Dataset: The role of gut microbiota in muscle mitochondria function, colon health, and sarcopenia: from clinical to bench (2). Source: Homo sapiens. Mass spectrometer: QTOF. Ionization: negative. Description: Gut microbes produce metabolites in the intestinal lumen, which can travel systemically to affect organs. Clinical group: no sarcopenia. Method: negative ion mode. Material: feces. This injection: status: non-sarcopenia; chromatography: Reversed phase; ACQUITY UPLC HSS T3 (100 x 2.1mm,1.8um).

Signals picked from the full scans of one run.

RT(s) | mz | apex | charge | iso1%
745 | 241.793 | 9.1e2 | - | -
745 | 280.866 | 4.7e2 | - | -
745 | 199.902 | 3.6e2 | - | -
745 | 253.845 | 3.5e2 | - | -
745 | 257.924 | 2.9e2 | - | -
745 | 216.881 | 6.4e2 | - | -
745 | 212.909 | 3.2e2 | - | -
745 | 279.768 | 2.9e2 | - | -
746 | 59.015 | 3.8e2 | - | -
746 | 201.835 | 3.8e2 | - | -
746 | 154.869 | 3.7e2 | - | -
746 | 259.816 | 8.6e2 | - | -
747 | 177.913 | 9.1e2 | - | -
747 | 134.867 | 4.2e2 | - | -
747 | 110.984 | 3.0e2 | - | -
747 | 134.870 | 4.7e2 | - | -
748 | 141.017 | 6.0e2 | - | -
748 | 179.910 | 4.1e2 | - | -
748 | 150.938 | 3.1e2 | - | -
748 | 178.950 | 3.1e2 | - | -
748 | 274.917 | 2.6e2 | - | -
749 | 148.968 | 3.9e2 | - | -
749 | 217.853 | 3.5e2 | - | -
750 | 141.937 | 3.6e2 | - | -
751 | 297.732 | 3.1e2 | - | -
751 | 196.811 | 3.6e2 | - | -
751 | 280.866 | 2.9e2 | - | -
752 | 185.875 | 2.8e2 | - | -
754 | 179.841 | 8.5e2 | - | -
754 | 219.805 | 4.0e2 | - | -
755 | 198.907 | 1.0e3 | - | -
755 | 177.845 | 9.7e2 | - | -
755 | 200.905 | 4.0e2 | - | -
755 | 173.886 | 3.6e2 | - | -
755 | 134.866 | 3.3e2 | - | -
756 | 146.966 | 1.3e3 | - | -
756 | 125.874 | 8.7e2 | - | -
756 | 201.890 | 3.6e2 | - | -
756 | 223.848 | 9.2e2 | - | -
756 | 249.978 | 4.0e2 | - | -
756 | 157.863 | 2.9e2 | - | -
757 | 181.838 | 3.7e2 | - | -
757 | 184.885 | 3.5e2 | - | -
757 | 122.894 | 5.3e2 | - | -
758 | 981.015 | 3.5e2 | - | -
759 | 127.871 | 5.7e2 | - | -
759 | 196.811 | 3.3e2 | - | -
759 | 181.937 | 4.0e2 | - | -
759 | 983.991 | 3.7e2 | - | -
759 | 230.905 | 2.9e2 | - | -
760 | 200.945 | 3.5e2 | - | -
761 | 257.924 | 5.8e2 | - | -
761 | 196.885 | 6.5e2 | - | -
761 | 256.852 | 3.1e2 | - | -
762 | 82.954 | 6.0e2 | - | -
762 | 118.942 | 3.9e2 | - | -
762 | 226.824 | 2.6e2 | - | -
762 | 238.887 | 7.0e2 | - | -
762 | 196.924 | 3.8e2 | - | -
763 | 178.951 | 1.2e3 | - | -
763 | 352.823 | 1.1e3 | - | -
763 | 179.882 | 1.1e3 | - | -
763 | 368.790 | 6.3e2 | - | -
763 | 152.918 | 6.0e2 | - | -
763 | 384.760 | 5.1e2 | - | -
763 | 218.887 | 4.6e2 | - | -
763 | 195.877 | 4.0e2 | - | -
763 | 472.771 | 3.5e2 | - | -
764 | 115.921 | 4.3e2 | - | -
764 | 332.838 | 3.3e2 | - | -
764 | 514.892 | 2.9e2 | - | -
764 | 374.805 | 8.0e2 | - | -
764 | 248.845 | 6.1e2 | - | -
765 | 270.829 | 9.4e2 | - | -
765 | 150.938 | 7.5e2 | - | -
765 | 87.926 | 4.8e2 | - | -
765 | 390.773 | 4.5e2 | - | -
765 | 271.836 | 3.9e2 | - | -
765 | 488.738 | 3.8e2 | - | -
765 | 200.945 | 3.8e2 | - | -
765 | 450.789 | 5.3e2 | - | -
765 | 259.838 | 4.0e2 | - | -
766 | 272.828 | 4.7e2 | - | -
766 | 95.952 | 4.2e2 | - | -
766 | 245.843 | 4.0e2 | - | -
766 | 503.702 | 4.9e2 | - | -
766 | 234.871 | 3.1e2 | - | -
767 | 336.857 | 5.8e2 | - | -
767 | 314.875 | 5.6e2 | - | -
767 | 168.911 | 3.4e2 | - | -
767 | 218.905 | 4.6e2 | - | -
768 | 183.877 | 4.6e2 | - | -
768 | 345.808 | 3.6e2 | - | -
768 | 276.918 | 2.5e2 | - | -
768 | 178.963 | 6.4e2 | - | -
768 | 346.814 | 5.5e2 | - | -
769 | 367.788 | 6.8e2 | - | -
769 | 406.743 | 3.6e2 | - | -
769 | 243.845 | 8.0e2 | - | -
769 | 212.901 | 3.5e2 | - | -
